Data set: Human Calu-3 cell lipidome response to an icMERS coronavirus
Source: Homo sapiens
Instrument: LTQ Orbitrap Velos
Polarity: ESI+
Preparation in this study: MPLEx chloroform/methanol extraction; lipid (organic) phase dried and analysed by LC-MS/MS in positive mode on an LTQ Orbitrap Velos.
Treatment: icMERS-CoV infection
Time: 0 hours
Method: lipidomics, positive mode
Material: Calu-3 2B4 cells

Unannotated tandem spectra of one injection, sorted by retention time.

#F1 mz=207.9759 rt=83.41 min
intense [>50%]	207.9758
faint [<15%]	151.1230; 153.9558; 162.9318; 166.0857; 172.1427; 190.1216; 190.1597

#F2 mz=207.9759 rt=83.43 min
intense [>50%]	190.1181; 191.1674
moderate [15-50%]	116.0526; 148.1373; 150.0703; 166.8557; 179.1122; 193.2275
faint [<15%]	85.0356; 94.0203; 109.0667; 110.0022; 112.0303; 124.1144; 128.0596; 132.0945; 149.1373; 162.0329

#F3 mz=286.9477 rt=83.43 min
intense [>50%]	104.9919
moderate [15-50%]	177.0672
faint [<15%]	124.9991; 127.0221; 156.1641; 161.8573; 172.2038; 177.8402; 211.0029; 222.9715

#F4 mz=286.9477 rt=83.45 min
intense [>50%]	104.9981
moderate [15-50%]	205.0678; 227.0966; 228.8747; 245.1241; 269.1955; 270.1375
faint [<15%]	155.0416; 176.1219; 177.0796; 180.9779; 206.0159; 213.1294; 228.2225; 241.1102; 243.0502; 243.9825; 268.1977

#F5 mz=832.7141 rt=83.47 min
intense [>50%]	183.9832; 355.1464
moderate [15-50%]	773.3955; 814.8402; 815.6685
faint [<15%]	251.1224; 281.0742; 356.1375; 415.1948; 429.1381; 503.3134; 504.2200; 566.9241; 577.1543; 578.0375; 691.7076; 751.0366; 774.5643

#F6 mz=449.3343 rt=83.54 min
intense [>50%]	431.4519
moderate [15-50%]	141.0441; 142.0505; 290.2294; 291.1534; 389.1575; 391.2923; 432.3365
faint [<15%]	100.1039; 143.0467; 289.1898; 307.2863; 308.3056; 309.2393; 361.3105; 375.2744; 390.3283; 413.4062

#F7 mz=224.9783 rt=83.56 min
intense [>50%]	207.1114
moderate [15-50%]	179.0353; 208.1600
faint [<15%]	109.0160; 111.0207; 124.0792; 137.0945; 149.1098; 151.1015; 164.1030; 165.0262; 167.0948; 168.1537; 182.1378; 183.0314; 184.0231; 189.0593; 197.0554

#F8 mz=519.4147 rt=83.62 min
intense [>50%]	375.3274; 459.2041; 461.3621; 475.4827; 502.4722; 511.1075
moderate [15-50%]	327.6841; 329.1932; 434.5299; 445.5423; 460.3964; 462.3669; 473.5158; 476.3917; 477.3795; 491.4618; 503.4157; 513.7527

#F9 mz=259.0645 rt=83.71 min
intense [>50%]	259.0643
faint [<15%]	151.0749; 157.1202; 161.1781; 165.0954; 171.1795; 175.1059; 177.1740; 178.2005; 196.1801; 199.0896; 201.1027; 213.0542; 215.2171; 217.1449; 239.2514; 241.1564; 242.1992

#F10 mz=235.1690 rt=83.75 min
intense [>50%]	192.9907
moderate [15-50%]	217.1696
faint [<15%]	107.1373; 121.0373; 149.0404; 170.9479; 174.9654; 176.1264; 177.0887; 177.9199; 189.1540; 191.0814; 192.1105; 194.0220; 199.1825; 207.1340; 218.0384; 219.1073

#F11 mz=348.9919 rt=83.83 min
intense [>50%]	331.3127
moderate [15-50%]	195.1331; 289.1532; 291.1299; 307.2633; 308.1715
faint [<15%]	172.9200; 186.9888; 193.1489; 205.0822; 247.1826; 261.3293; 265.3213; 267.0734; 303.3234; 305.3081; 313.1781; 332.1176

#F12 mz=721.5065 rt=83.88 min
intense [>50%]	636.5279; 661.5590; 703.1273; 703.8529; 704.7395; 705.7375
moderate [15-50%]	184.0547; 437.5148; 475.5401; 499.3292; 527.7458; 595.4463; 597.6071; 598.8199; 645.6165; 648.4351; 662.5480; 685.6431

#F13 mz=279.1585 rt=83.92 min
intense [>50%]	149.0362; 205.1444; 261.1996
moderate [15-50%]	167.0241; 172.1550; 219.1277; 262.2328
faint [<15%]	135.1313; 151.1837; 182.1792; 220.2589; 221.2282; 223.0930; 233.2953; 237.2444; 238.2644; 243.2953; 251.2663

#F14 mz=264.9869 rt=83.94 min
intense [>50%]	222.9769; 223.9781; 264.9870
moderate [15-50%]	224.9789
faint [<15%]	135.1177; 221.9927; 247.2421; 247.9714

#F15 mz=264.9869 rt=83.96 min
intense [>50%]	247.2024
moderate [15-50%]	205.2235
faint [<15%]	83.0996; 95.0718; 123.0641; 125.1320; 149.1234; 177.2209; 181.1941; 183.1449; 191.1913; 204.1418; 207.0992; 211.2001; 223.1806; 229.1681; 237.2342; 248.2508

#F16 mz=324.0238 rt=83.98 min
intense [>50%]	264.0653; 265.0829; 306.2848
moderate [15-50%]	266.0392; 305.3594; 307.2480
faint [<15%]	108.0757; 142.1707; 178.1923; 179.0349; 180.0156; 251.2778; 261.1982; 267.2436; 280.2566; 282.3252; 288.2085; 289.2110

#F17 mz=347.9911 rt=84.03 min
intense [>50%]	330.2418; 331.3418
moderate [15-50%]	288.1863; 289.0811; 290.1609; 304.1546; 305.1989
faint [<15%]	123.0225; 176.1082; 178.1817; 194.1291; 211.0866; 266.2760; 267.1362; 292.1859; 307.2479; 313.3152; 344.3450

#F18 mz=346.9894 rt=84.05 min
intense [>50%]	329.2767
moderate [15-50%]	286.9091; 319.1081
faint [<15%]	203.0511; 221.1610; 235.1091; 259.1397; 260.1173; 262.0747; 263.1455; 264.9173; 289.0561; 292.9911; 299.2971; 301.2796; 305.1616; 311.3047; 333.2452

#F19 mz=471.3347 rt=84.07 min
intense [>50%]	453.4006
moderate [15-50%]	270.2507; 271.3064; 289.0403; 297.2351; 329.3990; 339.1660; 357.1167; 383.3132; 386.0683; 387.2162; 389.1540; 397.2473; 411.2859; 412.2049; 413.2897; 435.3148; 454.3650

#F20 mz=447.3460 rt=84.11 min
intense [>50%]	141.0164; 289.0411
moderate [15-50%]	85.0512; 307.1021
faint [<15%]	82.9792; 99.0031; 148.9268; 166.9597; 287.6868; 387.0803; 389.1484; 429.4164; 430.2437; 431.0635

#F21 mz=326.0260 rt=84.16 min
intense [>50%]	266.0049; 266.9952
moderate [15-50%]	308.2460
faint [<15%]	138.1687; 165.9276; 182.0604; 244.0427; 250.2685; 250.9810; 267.8256; 269.2070; 280.2520; 281.2071; 283.0311; 284.2241; 290.1868; 307.2867; 309.2583

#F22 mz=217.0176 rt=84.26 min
intense [>50%]	155.0527; 157.0692; 173.0469; 199.1065
moderate [15-50%]	157.8952; 175.1583; 189.0981
faint [<15%]	59.0672; 81.0083; 105.0220; 111.0880; 114.9568; 123.1540; 126.1369; 128.9215; 175.8513; 181.0091; 200.0764

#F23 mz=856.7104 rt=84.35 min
intense [>50%]	183.9859; 797.6688
moderate [15-50%]	599.6406; 796.6567; 838.8630
faint [<15%]	353.2267; 571.5735; 572.9630; 592.5364; 600.6840; 629.4678; 769.5331; 770.9651; 772.2751; 775.9286; 798.9942; 822.4383; 839.6509

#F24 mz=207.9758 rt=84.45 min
intense [>50%]	190.1367; 191.1907
moderate [15-50%]	115.9504; 122.0661; 123.9899; 125.1026; 148.0605; 151.1530; 162.1151; 165.1458; 166.1511; 166.9796; 180.1679
faint [<15%]	131.0034; 149.0247; 150.0745; 152.1011; 192.0605

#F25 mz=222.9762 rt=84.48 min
intense [>50%]	205.1639
moderate [15-50%]	163.0812; 181.9509; 207.0949
faint [<15%]	95.1113; 113.1338; 137.0880; 139.9970; 153.1687; 162.0206; 165.0205; 166.1338; 167.0522; 179.1682; 181.0672; 187.1077; 195.2035; 206.1642

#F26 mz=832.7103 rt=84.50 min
intense [>50%]	183.9924; 355.1478
moderate [15-50%]	356.1663; 814.9395; 815.7388
faint [<15%]	281.1721; 429.2096; 447.5112; 503.2444; 561.6167; 575.6445; 628.6619; 692.0126; 729.6829; 772.5425; 773.6119; 774.6163; 796.8436

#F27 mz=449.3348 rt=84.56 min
intense [>50%]	431.4104; 449.3290
moderate [15-50%]	141.1120; 290.2148
faint [<15%]	85.0397; 98.9024; 142.1322; 143.0635; 289.2376; 291.1555; 308.2737; 309.3116; 367.3110; 389.3606; 390.2236; 391.1270; 413.4041; 432.3571

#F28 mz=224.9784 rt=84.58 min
intense [>50%]	207.1207
moderate [15-50%]	165.0364; 179.1368; 183.1978
faint [<15%]	123.0953; 124.1568; 137.1543; 151.1323; 155.1541; 161.0656; 166.1041; 167.1079; 168.1699; 169.1643; 182.2348; 184.0438; 197.1513; 208.2123

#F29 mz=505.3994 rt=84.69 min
intense [>50%]	487.4911
moderate [15-50%]	417.2390; 445.2551; 447.2749; 488.3587; 497.0097
faint [<15%]	151.1170; 179.1061; 183.0977; 377.7061; 420.0760; 421.0002; 423.1297; 431.3120; 443.6923; 446.2854; 469.4285; 495.7839

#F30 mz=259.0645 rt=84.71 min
intense [>50%]	216.9926; 241.2647; 242.1200
moderate [15-50%]	175.0715; 177.0825; 185.0538; 199.0684; 201.0659
faint [<15%]	127.1443; 147.1767; 149.0300; 153.0837; 202.9196; 214.1749; 215.2409; 216.0136; 223.1377; 227.1723

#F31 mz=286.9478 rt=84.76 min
intense [>50%]	104.9920
moderate [15-50%]	177.0673
faint [<15%]	109.0247; 144.0656; 160.9777; 162.0550; 167.1698; 183.8325

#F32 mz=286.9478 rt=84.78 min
intense [>50%]	104.8867; 269.1167
moderate [15-50%]	176.9242; 204.8911; 227.1370; 241.2397; 243.1324; 244.9519
faint [<15%]	105.9153; 155.1501; 185.0541; 195.0017; 210.1709; 226.0020; 228.1127; 228.9651; 251.0094; 268.1691

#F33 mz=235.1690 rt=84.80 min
intense [>50%]	192.9448; 217.1702
moderate [15-50%]	179.1277
faint [<15%]	135.0097; 139.0268; 151.0081; 163.1231; 165.1049; 172.0065; 175.1946; 176.0664; 177.1228; 189.1765; 194.0343; 207.1284; 207.9240; 218.1013; 219.0982

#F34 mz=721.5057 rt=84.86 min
intense [>50%]	661.5901; 703.6323
moderate [15-50%]	184.1409; 639.2590; 702.7454; 704.7499; 705.4332
faint [<15%]	380.1550; 493.4868; 578.6339; 597.6071; 602.5923; 603.5826; 636.6759; 643.4758; 663.6429; 679.3943; 712.0700

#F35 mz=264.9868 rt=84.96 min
intense [>50%]	222.9767; 223.9779; 264.9867
moderate [15-50%]	224.9787
faint [<15%]	109.1008; 207.9753; 221.9922; 247.2422; 247.9719

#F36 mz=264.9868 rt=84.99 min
intense [>50%]	247.2072
moderate [15-50%]	207.1154
faint [<15%]	81.0852; 109.1392; 123.0315; 149.1483; 151.1552; 163.1754; 167.1507; 177.0670; 181.1080; 191.1978; 193.0632; 205.1270; 206.1187; 219.2310; 223.1526; 237.2148

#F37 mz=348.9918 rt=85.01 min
intense [>50%]	331.3162
moderate [15-50%]	289.2122; 291.2018; 332.3686
faint [<15%]	104.9652; 107.9765; 187.0310; 211.0725; 223.1409; 249.2881; 264.8552; 267.0574; 273.1418; 279.2246; 290.2838; 307.1245; 313.3182; 340.3420

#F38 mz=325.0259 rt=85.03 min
intense [>50%]	265.0051; 265.9543; 307.2863
moderate [15-50%]	267.0087
faint [<15%]	123.1203; 139.0234; 181.0851; 193.0892; 195.0997; 211.1197; 223.0520; 237.0777; 251.2234; 269.2217; 279.2522; 281.1788; 283.2540; 289.2774

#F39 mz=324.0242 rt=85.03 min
intense [>50%]	264.9869
moderate [15-50%]	222.9767; 264.0029
faint [<15%]	223.9775; 264.1544; 265.9887

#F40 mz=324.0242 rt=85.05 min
intense [>50%]	264.0609; 265.0359; 306.3678
moderate [15-50%]	266.0972; 305.3728
faint [<15%]	180.0712; 181.2232; 193.1571; 219.1591; 236.2668; 238.9806; 243.1056; 252.8441; 254.2710; 278.1232; 279.2549; 282.1609; 283.2727

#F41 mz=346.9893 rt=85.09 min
intense [>50%]	287.1512; 329.3327
moderate [15-50%]	259.2254; 285.2774; 289.2568; 291.2419; 311.3532; 330.1790; 345.1987
faint [<15%]	177.1325; 187.0109; 219.1566; 261.3162; 262.1010; 265.0082; 269.1216; 290.0973; 301.2323

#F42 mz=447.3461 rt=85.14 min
intense [>50%]	141.0382; 289.0966
moderate [15-50%]	85.0816; 99.0308; 307.1511
faint [<15%]	83.0653; 148.9635; 387.2369; 389.2899; 429.3267; 430.4836; 431.2347

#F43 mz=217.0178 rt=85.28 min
intense [>50%]	155.0507; 157.0190; 173.0647; 199.0705
faint [<15%]	59.0893; 98.0866; 111.0827; 115.0787; 119.0464; 129.0204; 133.0009; 147.0591; 158.0763; 158.9594; 172.0850; 183.1459; 189.1433; 200.1960

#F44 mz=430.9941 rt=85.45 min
intense [>50%]	98.9837
moderate [15-50%]	104.9920; 208.9529; 210.9498; 311.2940
faint [<15%]	199.0015; 203.0749; 252.0521; 286.0642; 318.9271; 320.9176; 328.9167; 343.0179

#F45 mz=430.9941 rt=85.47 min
intense [>50%]	318.8946; 320.9299
moderate [15-50%]	209.0112; 311.3011; 343.1424; 349.1658; 413.4338
faint [<15%]	105.0307; 211.0900; 217.0578; 237.1058; 255.2798; 312.3631; 321.9933; 371.2561; 373.1892; 395.3976; 412.3377

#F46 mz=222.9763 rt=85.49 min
intense [>50%]	205.1171
moderate [15-50%]	151.1963; 163.0923; 164.9751; 177.0653; 181.1177; 181.9763
faint [<15%]	95.0462; 109.0700; 119.0399; 123.0677; 140.0767; 149.1027; 153.0375; 166.1765; 187.0306; 195.2213; 209.0483

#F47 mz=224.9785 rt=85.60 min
intense [>50%]	207.1483
faint [<15%]	111.1098; 112.9957; 124.1026; 133.1542; 137.1288; 140.9581; 151.1370; 165.1383; 166.0842; 167.0908; 168.0757; 179.0744; 182.1461; 183.1756; 183.9610; 189.1050; 208.1497

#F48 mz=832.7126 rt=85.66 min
intense [>50%]	184.0077
moderate [15-50%]	355.1210; 773.6789; 814.9533; 815.9089
faint [<15%]	221.1773; 251.0601; 281.1277; 356.1752; 429.1170; 503.3720; 535.3904; 561.6250; 759.3170; 772.6666; 774.6368; 780.3003; 790.0717

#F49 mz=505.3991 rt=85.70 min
intense [>50%]	487.4662
moderate [15-50%]	417.3315; 445.2395; 447.3514; 488.3926; 496.7891
faint [<15%]	221.0475; 301.1051; 319.1483; 407.4312; 420.1176; 423.2017; 426.0215; 446.0851; 459.6799; 464.3440; 469.7458; 497.4217

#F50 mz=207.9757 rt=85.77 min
intense [>50%]	207.9757
faint [<15%]	148.1118; 151.1206; 166.0856; 190.1220

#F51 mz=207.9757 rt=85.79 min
intense [>50%]	166.1207; 190.1265; 191.1373
moderate [15-50%]	98.0741; 112.1150; 121.1428; 134.1703; 148.1040; 165.1696; 166.9921; 193.0820
faint [<15%]	81.0037; 90.8773; 116.1394; 123.0912; 151.0231; 162.0164; 173.0877

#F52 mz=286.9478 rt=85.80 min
intense [>50%]	104.9919
moderate [15-50%]	177.0675
faint [<15%]	137.1287; 172.1423; 204.9556; 205.0446; 222.9691; 224.9645

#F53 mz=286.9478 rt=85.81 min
intense [>50%]	104.8776; 269.1686
moderate [15-50%]	177.0560; 205.1046; 227.0875; 245.0601; 270.2302
faint [<15%]	145.0654; 155.1397; 161.1466; 181.1138; 213.0959; 228.0354; 229.0864; 240.2097; 246.0190; 259.1677; 268.3052

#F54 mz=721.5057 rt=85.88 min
intense [>50%]	636.4943; 639.5359; 661.5938; 703.6704
moderate [15-50%]	184.1061; 184.9800; 597.5529; 637.3591; 643.4731; 662.4619; 663.4318; 664.6910; 678.0945; 678.7745; 702.7506; 704.5549; 705.5670; 706.9526

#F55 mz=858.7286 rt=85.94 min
intense [>50%]	183.9709
faint [<15%]	594.5968; 601.7607; 602.6494; 675.6370; 693.4603; 707.6316; 711.7643; 718.5172; 732.4863; 773.5454; 798.6626; 799.5942; 814.5717; 824.7615; 836.5508; 840.9379; 841.8171

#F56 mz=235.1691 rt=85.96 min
intense [>50%]	192.9896
moderate [15-50%]	179.0865; 217.2658
faint [<15%]	112.9791; 135.0576; 136.9851; 165.1794; 171.0785; 174.9691; 176.1000; 177.1643; 180.0645; 189.1660; 194.1221; 199.2187; 203.0703; 207.1146; 218.1561

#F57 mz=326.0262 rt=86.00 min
intense [>50%]	265.9966
moderate [15-50%]	267.0379; 308.2299
faint [<15%]	183.0800; 233.2507; 238.0864; 241.2357; 243.2194; 250.9746; 265.0390; 268.1723; 269.1907; 290.1602; 291.0992; 294.1654; 298.2588; 307.2297; 309.2620

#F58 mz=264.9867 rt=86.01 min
intense [>50%]	222.9768; 223.9780; 264.9868
moderate [15-50%]	224.9787
faint [<15%]	221.9925; 247.2421; 247.9725

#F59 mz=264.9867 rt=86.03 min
intense [>50%]	247.2063
faint [<15%]	95.0376; 97.1127; 149.1391; 163.1290; 167.1705; 173.0491; 177.1996; 181.1421; 205.0648; 206.0872; 207.0772; 209.1392; 219.1667; 223.2064; 237.1835; 246.2480; 248.2165

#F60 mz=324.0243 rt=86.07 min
intense [>50%]	263.9696; 264.9680; 306.1852
moderate [15-50%]	266.0630; 305.2693; 307.2652
faint [<15%]	164.0312; 180.0695; 181.0375; 210.1877; 225.0118; 237.0960; 238.9500; 250.2147; 266.9881; 281.1879; 288.1525; 296.2379

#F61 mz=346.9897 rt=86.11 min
intense [>50%]	329.2675
moderate [15-50%]	186.9657; 207.1600; 241.3036; 264.9730; 287.1454; 289.1671; 316.9655
faint [<15%]	141.0393; 151.1572; 179.0942; 235.0960; 245.2844; 248.1483; 291.1859; 303.2029; 305.2039; 319.3058

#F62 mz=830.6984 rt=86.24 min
intense [>50%]	184.0121
moderate [15-50%]	689.7523; 770.3231; 771.2154; 772.3920; 812.8190; 813.6391
faint [<15%]	263.1409; 477.1743; 552.6146; 574.6815; 589.4786; 602.5060; 708.3557; 744.7414; 748.8464; 752.4773; 773.4653

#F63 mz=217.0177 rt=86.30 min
intense [>50%]	155.0021; 157.0567; 173.1110; 199.0391
moderate [15-50%]	111.0273; 157.8644
faint [<15%]	95.0883; 114.0147; 121.0821; 135.0556; 143.0543; 153.0776; 174.9586; 181.0968; 182.0223; 182.9487; 189.1331; 200.1835

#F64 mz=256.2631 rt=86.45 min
intense [>50%]	238.2224; 239.2708
moderate [15-50%]	137.0754; 168.1149; 196.1957; 196.9848; 214.2501
faint [<15%]	124.0704; 128.0240; 154.0829; 156.0147; 175.0207; 180.0889; 181.1388; 183.1732; 198.1452; 215.1185; 227.8522

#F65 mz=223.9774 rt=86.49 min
intense [>50%]	109.9519; 163.9821; 164.9857; 182.0474; 206.1379
moderate [15-50%]	116.0098; 124.0559; 148.0214; 152.0356; 178.1339; 179.0451; 180.0672; 183.0237; 207.0754
faint [<15%]	70.0864; 151.1739; 153.1245; 196.2292

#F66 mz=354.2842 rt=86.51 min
intense [>50%]	103.0207
moderate [15-50%]	175.0537; 336.2298; 337.3385
faint [<15%]	182.0633; 183.1558; 204.0999; 225.1032; 251.1560; 252.1657; 267.1747; 270.0705; 294.2178; 295.1464; 296.1158; 297.1602; 311.1383; 318.3550

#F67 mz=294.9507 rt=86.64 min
intense [>50%]	138.0006; 178.9725; 179.0268; 180.9182; 207.0988; 277.1403; 294.9549
moderate [15-50%]	95.0851; 109.1016; 149.1371; 200.0784; 206.2095; 218.8156; 224.9801; 236.1004; 261.8723; 277.1994

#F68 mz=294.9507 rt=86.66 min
intense [>50%]	277.2089
moderate [15-50%]	235.1045; 237.1459; 249.1713
faint [<15%]	137.0134; 177.0563; 179.0084; 181.1917; 195.1405; 207.0935; 221.1894; 222.1058; 234.2306; 236.1155; 252.2356; 253.1767; 276.3026; 278.2916

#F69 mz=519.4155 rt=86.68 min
intense [>50%]	501.4429
moderate [15-50%]	377.4161; 435.1900; 437.1901; 445.3933; 457.3339; 459.2696; 460.3966; 461.4326; 502.5605; 511.0886
faint [<15%]	360.1088; 371.4125; 425.3131; 434.1948; 453.4961; 473.4818; 477.4756

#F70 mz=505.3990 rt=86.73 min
intense [>50%]	487.4684; 497.1339
moderate [15-50%]	423.2031; 445.4920; 446.6514; 447.3647; 488.4295; 496.2004
faint [<15%]	177.1674; 277.2421; 341.1115; 375.4317; 420.2607; 432.2962; 443.4436; 444.4267; 461.4283; 498.0976

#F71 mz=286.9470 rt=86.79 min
intense [>50%]	104.9920
moderate [15-50%]	177.0674
faint [<15%]	96.0942; 266.8205; 280.0527

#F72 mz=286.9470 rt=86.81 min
intense [>50%]	104.9067; 269.1770
moderate [15-50%]	177.1299; 204.9594; 227.0625; 229.0537; 245.0622; 270.2211
faint [<15%]	163.1728; 181.0100; 199.0950; 213.1362; 225.0910; 226.1259; 231.2236; 241.2538; 243.1222; 244.2361

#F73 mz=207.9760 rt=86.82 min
intense [>50%]	207.9758
faint [<15%]	116.0520; 116.8475; 131.9995; 163.8810; 165.9724; 165.9793; 166.0857

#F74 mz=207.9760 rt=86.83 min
intense [>50%]	148.1574; 151.1326; 166.0554; 191.0829
moderate [15-50%]	115.9549; 165.1007; 167.0201; 190.2062
faint [<15%]	81.9655; 100.1350; 111.1057; 121.9538; 128.0599; 138.1159; 148.9563; 152.1050; 160.1543; 173.1760
